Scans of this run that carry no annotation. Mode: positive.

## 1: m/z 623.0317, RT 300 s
    Mz: 331.945, intensity: 95
    Mz: 351.951, intensity: 53
    Mz: 393.963, intensity: 197
    Mz: 413.969, intensity: 101
    Mz: 415.968, intensity: 116
    Mz: 455.983, intensity: 155
    Mz: 457.979, intensity: 49
    Mz: 475.990, intensity: 150
    Mz: 477.985, intensity: 340
    Mz: 478.987, intensity: 47
    Mz: 540.005, intensity: 822
    Mz: 541.006, intensity: 83
    Mz: 558.015, intensity: 235
    Mz: 623.032, intensity: 999

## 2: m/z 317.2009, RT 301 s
    Mz: 105.043, intensity: 87
    Mz: 107.058, intensity: 88
    Mz: 109.074, intensity: 95
    Mz: 133.077, intensity: 190
    Mz: 147.058, intensity: 160
    Mz: 149.073, intensity: 999
    Mz: 150.077, intensity: 87
    Mz: 163.090, intensity: 115
    Mz: 173.075, intensity: 94
    Mz: 187.093, intensity: 127
    Mz: 227.127, intensity: 95
    Mz: 269.178, intensity: 119
    Mz: 271.193, intensity: 97
    Mz: 317.201, intensity: 285

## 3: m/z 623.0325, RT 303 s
    Mz: 289.932, intensity: 50
    Mz: 331.944, intensity: 92
    Mz: 351.952, intensity: 57
    Mz: 393.964, intensity: 190
    Mz: 395.958, intensity: 47
    Mz: 413.970, intensity: 109
    Mz: 415.968, intensity: 125
    Mz: 455.983, intensity: 155
    Mz: 475.989, intensity: 188
    Mz: 477.986, intensity: 320
    Mz: 540.004, intensity: 905
    Mz: 541.006, intensity: 83
    Mz: 558.015, intensity: 256
    Mz: 623.032, intensity: 999

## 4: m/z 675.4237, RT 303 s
    Mz: 191.085, intensity: 43
    Mz: 323.188, intensity: 333
    Mz: 324.191, intensity: 71
    Mz: 329.162, intensity: 114
    Mz: 341.200, intensity: 846
    Mz: 342.203, intensity: 171
    Mz: 343.209, intensity: 40
    Mz: 355.179, intensity: 58
    Mz: 357.195, intensity: 999
    Mz: 358.198, intensity: 240
    Mz: 359.201, intensity: 36

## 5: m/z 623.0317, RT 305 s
    Mz: 289.932, intensity: 58
    Mz: 331.945, intensity: 87
    Mz: 351.951, intensity: 62
    Mz: 393.964, intensity: 196
    Mz: 413.971, intensity: 130
    Mz: 415.966, intensity: 87
    Mz: 455.984, intensity: 165
    Mz: 457.980, intensity: 60
    Mz: 475.988, intensity: 166
    Mz: 477.985, intensity: 327
    Mz: 540.004, intensity: 835
    Mz: 541.008, intensity: 97
    Mz: 558.015, intensity: 250
    Mz: 623.032, intensity: 999

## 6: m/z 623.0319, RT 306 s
    Mz: 289.932, intensity: 63
    Mz: 331.945, intensity: 117
    Mz: 351.953, intensity: 74
    Mz: 393.963, intensity: 209
    Mz: 413.970, intensity: 172
    Mz: 415.965, intensity: 111
    Mz: 455.983, intensity: 212
    Mz: 457.979, intensity: 57
    Mz: 475.991, intensity: 240
    Mz: 477.986, intensity: 369
    Mz: 540.004, intensity: 970
    Mz: 541.006, intensity: 109
    Mz: 558.016, intensity: 331
    Mz: 623.032, intensity: 999

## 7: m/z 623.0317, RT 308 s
    Mz: 289.931, intensity: 53
    Mz: 331.945, intensity: 90
    Mz: 351.952, intensity: 65
    Mz: 393.964, intensity: 177
    Mz: 413.971, intensity: 105
    Mz: 415.967, intensity: 119
    Mz: 455.984, intensity: 158
    Mz: 457.980, intensity: 53
    Mz: 475.991, intensity: 169
    Mz: 477.986, intensity: 287
    Mz: 540.004, intensity: 857
    Mz: 541.008, intensity: 89
    Mz: 558.015, intensity: 264
    Mz: 623.032, intensity: 999

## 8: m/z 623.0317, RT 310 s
    Mz: 269.926, intensity: 48
    Mz: 289.932, intensity: 53
    Mz: 331.943, intensity: 96
    Mz: 351.951, intensity: 68
    Mz: 393.964, intensity: 192
    Mz: 413.970, intensity: 121
    Mz: 415.966, intensity: 112
    Mz: 455.984, intensity: 171
    Mz: 475.990, intensity: 145
    Mz: 477.985, intensity: 309
    Mz: 540.004, intensity: 817
    Mz: 541.007, intensity: 88
    Mz: 558.014, intensity: 283
    Mz: 623.032, intensity: 999

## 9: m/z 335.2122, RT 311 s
    Mz: 107.059, intensity: 355
    Mz: 119.059, intensity: 194
    Mz: 133.077, intensity: 881
    Mz: 145.077, intensity: 193
    Mz: 147.093, intensity: 265
    Mz: 151.089, intensity: 374
    Mz: 159.095, intensity: 344
    Mz: 161.111, intensity: 314
    Mz: 173.113, intensity: 364
    Mz: 185.112, intensity: 204
    Mz: 243.196, intensity: 999
    Mz: 253.181, intensity: 466
    Mz: 271.193, intensity: 383
    Mz: 299.187, intensity: 174

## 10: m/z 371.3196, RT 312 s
    Mz: 89.004, intensity: 298
    Mz: 96.052, intensity: 174
    Mz: 97.036, intensity: 236
    Mz: 121.076, intensity: 179
    Mz: 149.110, intensity: 175
    Mz: 268.287, intensity: 999
    Mz: 269.291, intensity: 191
    Mz: 282.307, intensity: 133
    Mz: 292.290, intensity: 398
    Mz: 294.270, intensity: 135
    Mz: 296.285, intensity: 166
    Mz: 310.299, intensity: 816
    Mz: 311.299, intensity: 313
    Mz: 371.319, intensity: 158

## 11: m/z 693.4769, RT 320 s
    Mz: 184.054, intensity: 23
    Mz: 317.200, intensity: 21
    Mz: 339.184, intensity: 13
    Mz: 357.194, intensity: 55
    Mz: 358.198, intensity: 11
    Mz: 359.208, intensity: 28
    Mz: 371.178, intensity: 12
    Mz: 373.189, intensity: 49
    Mz: 375.205, intensity: 22
    Mz: 399.251, intensity: 12
    Mz: 690.394, intensity: 18
    Mz: 690.471, intensity: 13
    Mz: 691.425, intensity: 114
    Mz: 693.478, intensity: 999

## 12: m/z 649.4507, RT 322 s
    Mz: 184.054, intensity: 387
    Mz: 207.081, intensity: 107
    Mz: 253.183, intensity: 120
    Mz: 255.194, intensity: 79
    Mz: 269.174, intensity: 92
    Mz: 271.192, intensity: 84
    Mz: 299.192, intensity: 129
    Mz: 301.204, intensity: 103
    Mz: 315.185, intensity: 165
    Mz: 317.200, intensity: 193
    Mz: 333.197, intensity: 79
    Mz: 647.360, intensity: 75
    Mz: 647.409, intensity: 99
    Mz: 649.451, intensity: 999

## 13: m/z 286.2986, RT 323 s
    Mz: 81.040, intensity: 36
    Mz: 109.075, intensity: 45
    Mz: 119.059, intensity: 36
    Mz: 133.074, intensity: 42
    Mz: 145.078, intensity: 43
    Mz: 149.072, intensity: 41
    Mz: 149.111, intensity: 37
    Mz: 215.127, intensity: 38
    Mz: 241.174, intensity: 41
    Mz: 268.287, intensity: 321
    Mz: 269.290, intensity: 67
    Mz: 286.298, intensity: 999

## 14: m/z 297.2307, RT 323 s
    Mz: 81.038, intensity: 167
    Mz: 93.040, intensity: 144
    Mz: 95.056, intensity: 273
    Mz: 107.058, intensity: 82
    Mz: 109.075, intensity: 232
    Mz: 121.075, intensity: 148
    Mz: 131.059, intensity: 76
    Mz: 135.093, intensity: 100
    Mz: 145.079, intensity: 128
    Mz: 153.105, intensity: 149
    Mz: 169.137, intensity: 220
    Mz: 183.119, intensity: 999
    Mz: 184.122, intensity: 89
    Mz: 251.223, intensity: 144

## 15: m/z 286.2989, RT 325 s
    Mz: 123.093, intensity: 53
    Mz: 133.077, intensity: 72
    Mz: 159.095, intensity: 44
    Mz: 184.102, intensity: 42
    Mz: 268.286, intensity: 314
    Mz: 269.290, intensity: 93
    Mz: 284.322, intensity: 110
    Mz: 286.299, intensity: 999

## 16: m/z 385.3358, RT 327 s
    Mz: 83.054, intensity: 101
    Mz: 95.056, intensity: 99
    Mz: 97.036, intensity: 121
    Mz: 97.072, intensity: 86
    Mz: 103.022, intensity: 97
    Mz: 109.074, intensity: 103
    Mz: 149.110, intensity: 108
    Mz: 268.287, intensity: 999
    Mz: 269.290, intensity: 194
    Mz: 292.289, intensity: 353
    Mz: 293.276, intensity: 94
    Mz: 310.300, intensity: 662
    Mz: 311.298, intensity: 238
    Mz: 385.336, intensity: 203

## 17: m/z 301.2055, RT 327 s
    Mz: 105.041, intensity: 115
    Mz: 109.073, intensity: 100
    Mz: 117.044, intensity: 220
    Mz: 131.061, intensity: 299
    Mz: 133.077, intensity: 999
    Mz: 134.080, intensity: 101
    Mz: 143.062, intensity: 96
    Mz: 145.078, intensity: 93
    Mz: 147.094, intensity: 99
    Mz: 155.064, intensity: 57
    Mz: 159.095, intensity: 328
    Mz: 173.112, intensity: 380
    Mz: 185.113, intensity: 142
    Mz: 199.131, intensity: 63

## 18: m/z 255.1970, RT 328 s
    Mz: 117.043, intensity: 79
    Mz: 128.036, intensity: 68
    Mz: 129.045, intensity: 115
    Mz: 131.061, intensity: 818
    Mz: 132.064, intensity: 115
    Mz: 133.077, intensity: 56
    Mz: 143.062, intensity: 335
    Mz: 144.066, intensity: 45
    Mz: 157.079, intensity: 38
    Mz: 159.094, intensity: 46
    Mz: 173.112, intensity: 999
    Mz: 174.116, intensity: 126
    Mz: 185.114, intensity: 581
    Mz: 186.118, intensity: 61

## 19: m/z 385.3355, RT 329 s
    Mz: 83.054, intensity: 86
    Mz: 95.056, intensity: 105
    Mz: 97.036, intensity: 123
    Mz: 97.072, intensity: 116
    Mz: 103.022, intensity: 80
    Mz: 109.074, intensity: 111
    Mz: 149.110, intensity: 86
    Mz: 268.287, intensity: 999
    Mz: 269.290, intensity: 193
    Mz: 292.288, intensity: 273
    Mz: 293.275, intensity: 102
    Mz: 310.300, intensity: 528
    Mz: 311.299, intensity: 235
    Mz: 385.335, intensity: 185

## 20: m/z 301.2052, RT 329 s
    Mz: 105.041, intensity: 60
    Mz: 109.074, intensity: 99
    Mz: 117.044, intensity: 253
    Mz: 131.061, intensity: 321
    Mz: 133.077, intensity: 999
    Mz: 134.081, intensity: 97
    Mz: 143.062, intensity: 113
    Mz: 145.078, intensity: 99
    Mz: 147.094, intensity: 97
    Mz: 159.095, intensity: 340
    Mz: 173.112, intensity: 345
    Mz: 185.113, intensity: 159
    Mz: 199.130, intensity: 56
    Mz: 255.196, intensity: 63

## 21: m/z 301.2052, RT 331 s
    Mz: 105.043, intensity: 130
    Mz: 117.044, intensity: 240
    Mz: 131.061, intensity: 351
    Mz: 133.077, intensity: 999
    Mz: 134.079, intensity: 107
    Mz: 143.062, intensity: 110
    Mz: 145.079, intensity: 165
    Mz: 147.094, intensity: 136
    Mz: 157.079, intensity: 83
    Mz: 159.095, intensity: 304
    Mz: 173.112, intensity: 325
    Mz: 185.114, intensity: 125
    Mz: 199.132, intensity: 115
    Mz: 255.198, intensity: 110

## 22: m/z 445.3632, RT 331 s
    Mz: 109.075, intensity: 363
    Mz: 133.077, intensity: 225
    Mz: 135.092, intensity: 280
    Mz: 147.095, intensity: 253
    Mz: 159.095, intensity: 247
    Mz: 161.075, intensity: 262
    Mz: 173.076, intensity: 401
    Mz: 175.091, intensity: 513
    Mz: 191.088, intensity: 395
    Mz: 287.189, intensity: 865
    Mz: 409.340, intensity: 380
    Mz: 427.350, intensity: 999
    Mz: 428.353, intensity: 323
    Mz: 445.362, intensity: 787

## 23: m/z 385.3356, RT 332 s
    Mz: 95.055, intensity: 82
    Mz: 96.052, intensity: 86
    Mz: 97.035, intensity: 138
    Mz: 97.072, intensity: 112
    Mz: 107.058, intensity: 86
    Mz: 109.074, intensity: 98
    Mz: 268.287, intensity: 999
    Mz: 269.290, intensity: 201
    Mz: 282.304, intensity: 79
    Mz: 292.289, intensity: 284
    Mz: 293.277, intensity: 82
    Mz: 310.300, intensity: 533
    Mz: 311.300, intensity: 200
    Mz: 385.336, intensity: 161

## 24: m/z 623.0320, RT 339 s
    Mz: 289.931, intensity: 45
    Mz: 331.945, intensity: 86
    Mz: 351.950, intensity: 62
    Mz: 393.964, intensity: 166
    Mz: 413.971, intensity: 123
    Mz: 415.967, intensity: 112
    Mz: 455.983, intensity: 154
    Mz: 457.979, intensity: 46
    Mz: 475.990, intensity: 172
    Mz: 477.985, intensity: 311
    Mz: 540.005, intensity: 796
    Mz: 541.004, intensity: 86
    Mz: 558.016, intensity: 264
    Mz: 623.032, intensity: 999

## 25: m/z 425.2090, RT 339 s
    Mz: 128.991, intensity: 29
    Mz: 135.093, intensity: 53
    Mz: 145.078, intensity: 34
    Mz: 157.080, intensity: 42
    Mz: 187.126, intensity: 29
    Mz: 205.142, intensity: 37
    Mz: 207.044, intensity: 61
    Mz: 281.123, intensity: 220
    Mz: 282.128, intensity: 32
    Mz: 309.121, intensity: 46
    Mz: 365.185, intensity: 568
    Mz: 366.190, intensity: 127
    Mz: 409.300, intensity: 28
    Mz: 425.209, intensity: 999

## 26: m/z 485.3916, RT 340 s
    Mz: 81.040, intensity: 98
    Mz: 93.039, intensity: 104
    Mz: 115.025, intensity: 230
    Mz: 116.043, intensity: 148
    Mz: 133.078, intensity: 204
    Mz: 149.074, intensity: 137
    Mz: 193.101, intensity: 108
    Mz: 369.304, intensity: 111
    Mz: 439.316, intensity: 239
    Mz: 440.323, intensity: 153
    Mz: 482.290, intensity: 93
    Mz: 482.366, intensity: 999
    Mz: 483.305, intensity: 428
    Mz: 483.370, intensity: 307

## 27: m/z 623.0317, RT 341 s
    Mz: 289.932, intensity: 50
    Mz: 331.944, intensity: 115
    Mz: 351.953, intensity: 72
    Mz: 393.964, intensity: 169
    Mz: 413.970, intensity: 104
    Mz: 415.967, intensity: 105
    Mz: 455.984, intensity: 166
    Mz: 457.979, intensity: 53
    Mz: 475.990, intensity: 170
    Mz: 477.986, intensity: 302
    Mz: 540.005, intensity: 896
    Mz: 541.006, intensity: 93
    Mz: 558.016, intensity: 277
    Mz: 623.032, intensity: 999

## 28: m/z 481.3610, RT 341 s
    Mz: 95.057, intensity: 15
    Mz: 105.041, intensity: 15
    Mz: 107.058, intensity: 23
    Mz: 133.078, intensity: 46
    Mz: 137.036, intensity: 25
    Mz: 149.071, intensity: 17
    Mz: 193.103, intensity: 15
    Mz: 253.176, intensity: 15
    Mz: 325.210, intensity: 16
    Mz: 371.212, intensity: 33
    Mz: 411.319, intensity: 15
    Mz: 479.275, intensity: 75
    Mz: 479.348, intensity: 20
    Mz: 481.361, intensity: 999

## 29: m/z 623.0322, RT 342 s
    Mz: 289.932, intensity: 56
    Mz: 331.944, intensity: 116
    Mz: 351.951, intensity: 69
    Mz: 393.965, intensity: 205
    Mz: 413.970, intensity: 127
    Mz: 415.966, intensity: 134
    Mz: 455.983, intensity: 179
    Mz: 457.979, intensity: 57
    Mz: 475.990, intensity: 211
    Mz: 477.986, intensity: 358
    Mz: 540.004, intensity: 800
    Mz: 541.007, intensity: 97
    Mz: 558.015, intensity: 279
    Mz: 623.032, intensity: 999

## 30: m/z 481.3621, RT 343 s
    Mz: 91.024, intensity: 44
    Mz: 105.042, intensity: 40
    Mz: 111.052, intensity: 31
    Mz: 127.050, intensity: 41
    Mz: 133.077, intensity: 498
    Mz: 137.037, intensity: 43
    Mz: 147.059, intensity: 55
    Mz: 149.074, intensity: 169
    Mz: 153.069, intensity: 56
    Mz: 171.083, intensity: 57
    Mz: 371.211, intensity: 62
    Mz: 479.271, intensity: 101
    Mz: 479.306, intensity: 74
    Mz: 481.361, intensity: 999

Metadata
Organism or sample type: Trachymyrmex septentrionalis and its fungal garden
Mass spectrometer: impact HD
Run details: latitude and longitude as deposited: 34.93 N, 79.35 W; extract: dichloromethane:methanol 2:1; material: fungus garden
Study: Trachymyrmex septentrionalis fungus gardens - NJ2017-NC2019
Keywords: Trachymyrmex septentrionalis, Fungus garden, Fungus-growing ants
